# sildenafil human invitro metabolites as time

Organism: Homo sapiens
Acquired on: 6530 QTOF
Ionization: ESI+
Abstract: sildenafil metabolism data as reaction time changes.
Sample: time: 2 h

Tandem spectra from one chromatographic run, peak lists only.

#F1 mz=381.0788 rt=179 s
M/Z,I(rel)
112.1067,0.503
120.0728,0.141
136.0578,0.544
137.0655,0.418
140.0675,0.181
172.9502,0.163
194.9630,0.145
202.9081,0.234
220.9202,1.000
374.7460,0.199

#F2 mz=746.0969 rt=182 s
M/Z,I(rel)
108.0439,0.181
136.0601,0.364
150.0542,0.334
204.0627,0.096
276.0642,0.095
302.0418,1.000
303.0470,0.124
312.0459,0.070
320.0520,0.334
400.0172,0.119

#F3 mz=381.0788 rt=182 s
M/Z,I(rel)
112.1055,0.244
125.0746,0.281
136.0612,0.252
154.9672,0.308
174.0792,0.159
202.9082,0.458
214.8538,0.163
220.9167,1.000
280.8809,0.184
282.8652,0.164

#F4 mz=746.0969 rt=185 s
M/Z,I(rel)
108.0436,0.132
136.0609,0.401
150.0534,0.433
204.0606,0.078
302.0409,1.000
303.0452,0.132
312.0485,0.077
320.0506,0.339
321.0577,0.069
400.0193,0.110

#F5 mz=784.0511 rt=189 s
M/Z,I(rel)
178.0809,0.457
228.9055,0.277
312.0484,0.333
320.0573,0.261
330.0609,0.478
330.9337,0.355
339.9933,1.000
350.0036,0.837
368.0072,0.294
447.9818,0.374

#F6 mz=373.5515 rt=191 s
M/Z,I(rel)
108.0439,0.462
109.0478,0.037
119.0333,0.050
120.0414,0.044
136.0605,1.000
136.9271,0.027
137.0634,0.109
158.0610,0.027
158.9848,0.037
204.0650,0.051

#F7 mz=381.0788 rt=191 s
M/Z,I(rel)
108.0447,1.000
119.0300,0.295
136.0603,0.410
154.0589,0.217
179.8984,0.290
194.9592,0.237
202.9098,0.480
215.8588,0.269
220.9147,0.889
322.8470,0.208

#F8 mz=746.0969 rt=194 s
M/Z,I(rel)
108.0421,0.163
136.0596,0.437
150.0536,0.431
276.0638,0.099
302.0425,1.000
303.0456,0.154
312.0494,0.086
320.0495,0.383
321.0488,0.093
400.0159,0.116

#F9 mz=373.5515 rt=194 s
M/Z,I(rel)
108.0443,0.480
119.0347,0.133
122.0594,0.048
136.0609,1.000
136.9305,0.046
137.0658,0.071
150.0535,0.030
198.8837,0.037
204.0623,0.051
302.0442,0.033

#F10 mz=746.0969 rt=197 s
M/Z,I(rel)
108.0442,0.114
136.0611,0.403
150.0544,0.374
204.0638,0.103
276.0640,0.093
302.0416,1.000
303.0450,0.131
320.0520,0.326
321.0548,0.067
400.0204,0.109

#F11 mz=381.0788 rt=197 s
M/Z,I(rel)
104.0477,0.365
112.1109,0.542
136.0571,0.522
136.9331,0.411
137.0666,0.779
150.0535,0.303
186.0782,0.694
192.8589,0.292
202.9028,0.885
220.9209,1.000

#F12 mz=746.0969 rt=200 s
M/Z,I(rel)
108.0435,0.093
136.0611,0.426
150.0539,0.365
151.0539,0.067
178.0834,0.088
204.0644,0.102
302.0411,1.000
303.0464,0.195
320.0538,0.353
400.0181,0.123

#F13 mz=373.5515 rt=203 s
M/Z,I(rel)
108.0446,0.367
109.0467,0.086
119.0336,0.100
120.0433,0.035
124.0384,0.036
125.0718,0.052
136.0619,1.000
136.9283,0.038
137.0635,0.119
187.0589,0.036

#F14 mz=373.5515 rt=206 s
M/Z,I(rel)
108.0431,0.378
109.0485,0.042
119.0330,0.119
125.0707,0.056
136.0617,1.000
136.9307,0.036
176.9922,0.039
198.8836,0.034
204.0669,0.047
284.0301,0.056

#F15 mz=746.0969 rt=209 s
M/Z,I(rel)
108.0445,0.101
136.0620,0.490
150.0544,0.459
204.0622,0.086
276.0647,0.104
302.0417,1.000
303.0424,0.159
320.0529,0.330
400.0173,0.122
594.0161,0.077

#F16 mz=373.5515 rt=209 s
M/Z,I(rel)
108.0437,0.463
109.0487,0.052
119.0355,0.059
125.0713,0.057
136.0614,1.000
137.0631,0.149
138.9547,0.036
149.0640,0.031
204.0666,0.083
302.0400,0.037

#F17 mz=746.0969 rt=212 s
M/Z,I(rel)
108.0450,0.134
136.0600,0.311
150.0549,0.360
151.0568,0.062
204.0637,0.074
302.0412,1.000
303.0444,0.118
312.0485,0.096
320.0526,0.354
400.0165,0.119

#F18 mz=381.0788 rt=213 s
M/Z,I(rel)
118.9158,0.394
136.0627,0.612
202.9103,0.473
204.0643,0.604
214.0719,0.177
215.9732,0.160
220.9182,1.000
236.8500,0.185
281.7796,0.353
306.0061,0.260

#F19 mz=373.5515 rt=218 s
M/Z,I(rel)
108.0439,0.380
109.0484,0.062
119.0363,0.099
122.0577,0.036
125.0709,0.051
136.0612,1.000
137.0638,0.103
148.0399,0.030
150.0533,0.031
204.0647,0.051

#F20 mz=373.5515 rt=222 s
M/Z,I(rel)
108.0439,0.440
109.0490,0.066
119.0344,0.107
122.0519,0.030
123.0543,0.074
125.0681,0.042
136.0612,1.000
137.0633,0.078
204.0674,0.031
302.0395,0.045

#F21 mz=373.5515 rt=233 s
M/Z,I(rel)
108.0432,0.273
117.0612,0.023
119.0350,0.055
125.0671,0.056
136.0614,1.000
137.0611,0.135
176.9913,0.055
204.0699,0.071
222.0740,0.028
320.0534,0.041

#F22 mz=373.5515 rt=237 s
M/Z,I(rel)
108.0448,0.262
109.0496,0.052
119.0342,0.077
123.0609,0.023
136.0621,1.000
136.9302,0.033
137.0611,0.112
149.0241,0.023
204.0598,0.024
222.0723,0.021

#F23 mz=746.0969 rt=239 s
M/Z,I(rel)
108.0429,0.081
136.0622,0.426
150.0535,0.444
151.0588,0.054
204.0660,0.090
276.0609,0.107
302.0410,1.000
303.0457,0.157
320.0503,0.331
400.0161,0.186

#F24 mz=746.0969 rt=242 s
M/Z,I(rel)
108.0451,0.284
136.0609,0.583
150.0540,0.370
178.0850,0.142
204.0667,0.097
276.0657,0.098
302.0421,1.000
303.0453,0.304
320.0512,0.427
400.0153,0.194

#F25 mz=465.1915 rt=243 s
M/Z,I(rel)
136.0633,0.417
224.0663,0.277
227.0940,0.420
280.0908,0.414
281.1025,0.948
282.1078,0.856
283.1177,0.562
310.1340,1.000
375.1114,0.630
390.1159,0.567

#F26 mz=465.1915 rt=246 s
M/Z,I(rel)
254.0585,0.631
280.0913,0.721
281.1017,1.000
282.1131,0.772
283.1151,0.911
297.0955,0.576
298.1041,0.413
299.1116,0.493
375.1151,0.538
447.1637,0.515

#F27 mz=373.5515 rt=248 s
M/Z,I(rel)
108.0449,0.420
118.9182,0.021
119.0341,0.112
124.0515,0.021
136.0614,1.000
137.0602,0.077
138.0571,0.026
184.8969,0.021
204.0654,0.050
205.0675,0.023

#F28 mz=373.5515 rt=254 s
M/Z,I(rel)
108.0442,0.280
109.0478,0.068
119.0319,0.089
120.0405,0.034
120.0711,0.025
123.0527,0.027
125.0725,0.075
136.0609,1.000
137.0611,0.112
204.0664,0.027

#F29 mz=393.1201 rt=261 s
M/Z,I(rel)
108.0449,0.140
119.0291,0.089
136.0574,1.000
136.9290,0.103
150.0554,0.097
164.0843,0.122
282.1083,0.124
282.8658,0.087
285.0414,0.164
302.0436,0.094

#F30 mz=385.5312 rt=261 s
M/Z,I(rel)
108.0385,0.311
109.0507,0.482
136.0586,1.000
148.0395,0.303
175.1226,0.499
189.0266,0.423
202.0656,0.604
220.9274,0.340
264.8564,0.636
280.8796,0.392
